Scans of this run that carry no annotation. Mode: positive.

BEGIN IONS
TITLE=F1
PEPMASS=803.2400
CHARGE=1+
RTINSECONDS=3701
184.0169 100
185.0345 8
186.1264 2
414.3501 4
419.4080 2
442.3504 3
510.4355 2
630.6422 2
661.6334 18
662.6909 7
672.5681 2
674.9944 2
678.7252 2
679.7015 11
680.6781 2
743.6379 9
744.6761 5
759.5861 58
760.6337 21
766.8556 2
784.8040 9
785.8987 7
END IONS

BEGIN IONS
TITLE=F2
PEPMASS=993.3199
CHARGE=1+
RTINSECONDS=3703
389.4614 20
441.3970 12
762.7948 17
809.7827 18
810.8007 17
811.8529 30
830.8257 12
847.9056 21
853.7125 18
888.4514 15
911.8231 13
917.7108 15
932.9354 14
933.9155 19
935.7036 24
937.7065 11
949.0294 11
949.8760 14
957.8252 11
974.9845 45
975.9988 100
977.0471 26
END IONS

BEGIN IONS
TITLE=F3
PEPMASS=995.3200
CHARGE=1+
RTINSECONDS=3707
443.4283 31
494.3688 28
695.7831 32
762.4331 23
767.7402 30
784.9906 27
791.8904 34
809.7670 49
833.7650 54
835.6978 51
879.1671 44
889.5323 45
893.9724 23
914.2429 23
936.0706 24
937.9363 32
950.9894 33
959.7832 39
976.9866 100
977.9883 98
978.8562 23
979.4708 28
END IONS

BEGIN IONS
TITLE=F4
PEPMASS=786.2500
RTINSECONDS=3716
183.9990 100
185.0556 3
390.2838 5
391.3109 6
392.3279 2
396.4073 2
418.4663 2
502.4022 2
503.1018 2
601.6768 4
602.6075 8
603.6040 3
643.7424 2
644.7481 17
645.6219 6
725.5386 12
726.5649 71
727.6055 22
728.5640 2
743.6699 2
767.7467 17
768.7173 6
END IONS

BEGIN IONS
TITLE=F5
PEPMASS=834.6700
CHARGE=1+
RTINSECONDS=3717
446.3529 3
649.7148 6
652.6847 5
747.6576 7
774.7343 14
775.7018 14
776.6918 100
777.5394 3
END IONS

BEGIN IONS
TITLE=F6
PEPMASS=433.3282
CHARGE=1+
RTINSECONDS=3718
85.0995 31
127.0695 65
141.0720 68
148.9520 19
208.9943 4
210.9044 8
275.0679 100
289.1481 97
293.1779 25
307.1438 30
319.0098 7
320.9107 53
321.9786 4
322.9518 32
345.0857 4
370.3470 3
373.2618 3
375.3460 4
377.1782 3
415.3627 17
416.2992 7
424.9240 5
END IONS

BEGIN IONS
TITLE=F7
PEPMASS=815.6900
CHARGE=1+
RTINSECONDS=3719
184.0325 100
185.0253 18
186.0053 5
630.7194 2
755.5381 2
796.7505 16
797.7908 17
END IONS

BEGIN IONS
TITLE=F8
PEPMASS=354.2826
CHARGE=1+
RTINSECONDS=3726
103.0779 100
163.1053 1
175.0399 67
267.1099 1
309.2412 2
335.3155 1
337.2638 29
END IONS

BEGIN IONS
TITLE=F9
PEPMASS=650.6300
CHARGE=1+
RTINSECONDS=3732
184.1112 1
263.0979 1
426.4423 1
456.4832 2
491.4866 1
538.3995 2
551.5171 1
569.5339 2
577.3580 1
587.7476 4
590.4167 3
591.5959 2
592.5659 2
593.3405 2
594.3931 13
604.8353 2
605.7208 12
614.7112 3
615.7070 3
630.6770 1
632.6298 100
633.5072 10
END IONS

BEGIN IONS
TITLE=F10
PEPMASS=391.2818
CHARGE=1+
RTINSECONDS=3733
113.0826 36
148.9769 100
166.9686 23
233.0833 2
261.1496 19
279.1228 98
279.7903 6
289.1453 2
331.2785 2
333.3458 1
349.1139 1
373.3965 8
374.4287 1
END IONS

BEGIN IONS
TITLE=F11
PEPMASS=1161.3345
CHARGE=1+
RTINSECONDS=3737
266.9468 6
281.0378 11
282.2210 7
327.0292 5
341.0742 15
341.9020 5
355.1700 26
356.0949 4
357.1403 10
371.2099 5
429.1246 40
430.1130 26
431.0518 15
503.2151 10
504.2474 8
505.2007 11
521.4110 5
751.1488 5
1112.7406 52
1113.3984 100
1127.3973 35
1144.3374 9
END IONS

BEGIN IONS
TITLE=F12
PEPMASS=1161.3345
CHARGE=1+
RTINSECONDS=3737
249.1164 3
267.0319 6
281.0629 12
341.0469 9
342.0869 8
355.0676 38
356.0593 22
371.0800 4
372.1188 4
429.1636 38
430.1671 20
445.2984 4
503.1915 13
504.2423 13
578.0913 6
903.0728 3
1096.3984 3
1111.0643 9
1112.2838 100
1126.3921 35
1143.4579 4
1144.1150 5
END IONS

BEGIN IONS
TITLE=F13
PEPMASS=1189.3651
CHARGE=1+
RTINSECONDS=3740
267.2370 10
281.0251 37
325.1244 11
341.1706 25
342.0915 15
355.0858 90
356.1441 72
357.1253 39
417.0608 8
429.2262 100
430.2224 45
431.1851 43
445.1946 8
503.3384 29
504.3964 12
505.2660 28
1097.5106 8
1112.7700 17
1113.4093 43
1127.2367 50
1172.2816 10
1173.2312 9
END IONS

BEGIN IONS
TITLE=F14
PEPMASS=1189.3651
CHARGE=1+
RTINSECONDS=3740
281.1426 26
282.3139 13
325.1194 12
341.0658 27
355.1225 100
356.1499 46
371.0550 20
372.1777 10
414.9673 11
429.0862 86
430.0646 67
446.1367 13
503.1993 23
504.1873 30
577.0511 19
904.4751 12
1009.7583 10
1096.4943 18
1111.0447 23
1112.2687 41
1126.3634 56
1172.1927 12
END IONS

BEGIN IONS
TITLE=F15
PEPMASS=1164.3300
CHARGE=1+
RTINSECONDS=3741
281.0530 5
342.1848 5
343.0579 8
355.0815 18
356.0831 17
357.2431 13
358.2488 6
429.2075 13
430.1736 15
431.1936 21
432.2465 11
433.1758 6
503.2029 8
504.2721 7
505.2461 8
578.3702 4
579.2451 5
1099.5616 6
1113.7443 10
1115.2740 100
1129.4351 35
1146.4163 6
END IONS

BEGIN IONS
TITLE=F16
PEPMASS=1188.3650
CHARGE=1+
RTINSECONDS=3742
249.0126 5
266.9822 15
281.0773 35
325.0653 8
341.0536 38
355.0565 100
371.1250 20
429.1523 98
445.1216 17
503.2482 31
577.1646 10
651.0437 13
681.3237 4
757.5120 4
873.4332 4
1095.2762 4
1110.2424 10
1111.3699 51
1125.2675 26
1127.0233 4
1129.0027 5
1169.9421 11
END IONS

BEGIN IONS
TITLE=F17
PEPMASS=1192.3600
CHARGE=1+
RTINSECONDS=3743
250.9577 18
281.2873 20
282.0332 29
341.1109 36
343.1966 19
355.1364 48
356.1846 62
357.1264 36
429.1917 60
430.1025 34
431.1080 51
432.0826 27
504.1475 27
505.2520 19
781.8165 17
835.8179 18
995.4342 23
1115.2806 100
1128.7030 25
1129.3506 27
1174.2892 26
1175.4503 24
END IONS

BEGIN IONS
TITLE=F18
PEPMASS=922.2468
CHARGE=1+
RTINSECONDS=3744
207.0625 9
237.0222 100
237.9636 4
281.0565 8
311.0769 17
341.1183 6
355.0573 12
371.1035 11
429.0429 9
445.1571 5
459.1066 7
503.2311 5
519.0809 4
533.1620 7
607.2360 6
810.9904 4
836.8081 14
837.7856 16
862.8163 7
863.7944 5
903.9717 8
904.7871 5
END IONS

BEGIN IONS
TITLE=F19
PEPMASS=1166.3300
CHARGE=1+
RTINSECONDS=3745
149.1513 56
233.1363 77
351.0482 74
362.4171 80
447.4193 76
559.0339 75
654.5668 76
676.6206 100
END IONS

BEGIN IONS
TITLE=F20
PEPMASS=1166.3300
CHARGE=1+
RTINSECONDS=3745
431.2130 31
432.3447 22
433.2529 23
506.2611 22
996.4883 14
1067.9546 13
1078.4814 16
1116.5376 37
1117.4932 100
1129.8453 15
1131.3846 60
1148.2896 17
1149.4031 18
END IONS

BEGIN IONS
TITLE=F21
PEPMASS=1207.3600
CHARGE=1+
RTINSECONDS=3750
504.2883 38
523.3441 30
578.5456 36
580.3208 28
597.5228 31
602.1097 35
759.5895 36
815.6814 35
838.4392 31
851.2660 28
895.6573 47
913.7748 28
928.0438 40
1050.3269 34
1105.1204 53
1112.2242 36
1119.1182 70
1120.3102 53
1133.4449 43
1163.9186 63
1189.1816 100
1190.0480 90
END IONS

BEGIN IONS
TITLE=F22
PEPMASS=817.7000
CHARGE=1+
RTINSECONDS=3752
184.0141 100
185.0046 22
185.9863 9
186.9735 1
533.5235 1
632.6021 5
676.7625 1
756.7834 1
757.6772 5
758.6221 5
759.6891 1
774.6621 1
798.7689 7
799.7709 16
END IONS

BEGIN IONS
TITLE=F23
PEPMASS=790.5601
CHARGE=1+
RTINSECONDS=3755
184.0283 100
185.0422 23
185.9833 7
605.6165 64
606.5098 2
649.5695 9
727.8309 1
731.6050 3
745.7422 1
746.6544 1
747.5961 6
771.7175 6
772.7894 11
773.6746 4
END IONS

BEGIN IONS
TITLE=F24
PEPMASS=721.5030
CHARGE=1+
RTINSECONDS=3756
183.9935 100
184.9961 14
424.3637 3
437.4042 2
465.3464 2
574.5525 3
578.5903 6
580.5739 6
588.6119 4
595.4218 4
597.5514 6
602.7104 4
623.6085 8
647.4965 3
658.7585 5
661.6321 12
675.7292 3
676.7106 7
686.7389 3
702.8843 4
703.7709 16
704.7438 7
END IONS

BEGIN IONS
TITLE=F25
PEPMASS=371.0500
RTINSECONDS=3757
110.9739 2
128.9558 10
147.0442 9
161.0542 3
195.0057 20
203.0721 2
237.1463 2
241.2367 8
252.8515 3
255.0909 2
259.1441 40
268.9918 5
283.0966 2
287.0409 3
294.9568 14
311.0348 11
325.2350 5
326.1754 4
328.9634 100
353.1488 25
354.2929 3
355.1093 94
END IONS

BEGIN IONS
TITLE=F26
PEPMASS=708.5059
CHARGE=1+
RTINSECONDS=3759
184.0721 15
185.0759 3
186.0771 1
439.1984 4
454.2205 1
455.2235 1
495.2628 58
551.3248 100
581.3616 2
582.3666 2
607.3873 64
663.4494 16
708.5080 3
END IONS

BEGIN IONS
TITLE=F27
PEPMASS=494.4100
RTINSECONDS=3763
383.2294 1
431.3563 1
434.4904 2
436.4521 1
439.1885 23
448.3843 20
449.3385 100
450.1746 2
458.5328 1
476.3879 9
477.4495 3
END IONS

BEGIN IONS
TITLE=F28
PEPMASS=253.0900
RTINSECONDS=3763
95.0852 5
100.1116 9
108.9259 59
109.1007 4
116.9675 10
121.1003 4
123.0800 4
123.1159 3
126.9365 13
132.9621 17
149.1315 3
150.9726 4
168.9829 100
195.0346 21
195.0995 3
197.1165 4
211.0295 12
211.1520 5
217.1582 2
235.1296 4
235.1655 5
235.2021 4
END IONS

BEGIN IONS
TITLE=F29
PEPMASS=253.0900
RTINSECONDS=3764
100.0462 2
111.0870 3
121.1086 3
123.0756 6
135.1656 3
139.0743 3
147.1478 2
151.1271 4
168.9223 9
177.1562 2
179.1470 5
189.1472 5
193.0510 15
195.0178 41
195.8219 3
197.0829 5
207.2575 10
211.0266 100
217.1720 17
225.2058 4
235.1754 89
236.2209 2
END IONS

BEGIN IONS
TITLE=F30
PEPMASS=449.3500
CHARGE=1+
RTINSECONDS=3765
99.0924 25
100.1097 9
141.0682 82
142.0635 64
143.1124 14
148.9762 8
150.0376 4
289.1160 47
290.1976 90
291.1268 100
307.1389 7
308.1656 27
309.1906 39
361.2870 6
386.2288 5
389.3325 13
391.3156 9
404.2631 9
419.1667 7
431.4088 72
432.3495 10
433.1905 12
END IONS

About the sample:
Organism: Mus musculus
Instrument: LTQ Orbitrap Velos
Preparation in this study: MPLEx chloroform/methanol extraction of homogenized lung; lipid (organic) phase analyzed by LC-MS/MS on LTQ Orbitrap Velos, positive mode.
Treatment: mock infection (PBS)
Time: 2 days
Method: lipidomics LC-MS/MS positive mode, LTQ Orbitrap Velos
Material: lung
Data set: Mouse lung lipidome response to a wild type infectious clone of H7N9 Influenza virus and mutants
